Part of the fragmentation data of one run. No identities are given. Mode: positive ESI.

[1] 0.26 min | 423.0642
#M/Z Int.
185.0420 21
186.0466 2
203.0525 55
204.0577 4
221.0625 1
365.1062 100
366.1091 12
367.1096 2

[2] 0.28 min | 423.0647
#M/Z Int.
185.0429 20
186.0463 2
203.0526 56
204.0561 4
221.0655 1
365.1055 100
366.1091 13
367.1117 2

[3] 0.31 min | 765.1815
#M/Z Int.
185.0432 2
203.0536 1
365.1060 100
366.1099 14
367.1109 3
423.0645 12
424.0688 2
425.0622 4

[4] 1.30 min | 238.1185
#M/Z Int.
105.0701 26
106.0729 6
115.0551 15
133.0639 25
160.0800 8
161.0580 6
162.0674 10
178.0871 100
179.0705 40
203.0814 7

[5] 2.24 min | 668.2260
#M/Z Int.
121.0651 9
245.0691 7
357.0845 9
386.1212 8
452.1438 41
453.1497 6
471.1162 15
489.1268 9
622.0293 100
623.0312 14

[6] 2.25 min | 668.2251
#M/Z Int.
121.0652 11
245.0668 8
339.0767 6
357.0852 12
386.1213 8
452.1432 34
471.1158 11
489.1255 5
622.0290 100
623.0311 15

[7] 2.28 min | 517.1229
#M/Z Int.
201.0118 7
219.0174 21
237.0260 22
255.0500 12
339.0759 48
357.0883 100
358.0889 24
471.1211 28
472.1214 9
489.1229 20

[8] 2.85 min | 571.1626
#M/Z Int.
237.0317 3
427.1178 5
439.1126 4
461.1190 6
509.1603 16
510.1635 3
571.1628 100

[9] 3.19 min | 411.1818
#M/Z Int.
97.0243 26
99.0430 44
103.0387 51
127.0392 100
145.0475 41
409.1841 57

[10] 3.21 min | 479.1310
#M/Z Int.
106.0286 18
124.0374 22
141.0190 9
147.0454 5
180.0660 100
181.0683 12
303.0971 24
356.0967 13
477.1832 4
479.1315 5

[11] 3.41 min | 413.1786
#M/Z Int.
97.0266 4
120.0796 100
121.0854 13
162.0911 63
163.0949 6
166.0863 91
167.0909 10
190.0841 6
208.0963 55
413.1782 63

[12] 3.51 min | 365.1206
#M/Z Int.
124.0380 45
203.0541 100
219.0143 42
237.0281 41

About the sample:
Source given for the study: food metagenome
Mass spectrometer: maXis
This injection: setting: food; food type: Peanut_butter_reduced_sugar; extract: ethanol; material: peanut butter; method: C18 RP-UHPLC, positive mode, Bruker maXis Impact
Project: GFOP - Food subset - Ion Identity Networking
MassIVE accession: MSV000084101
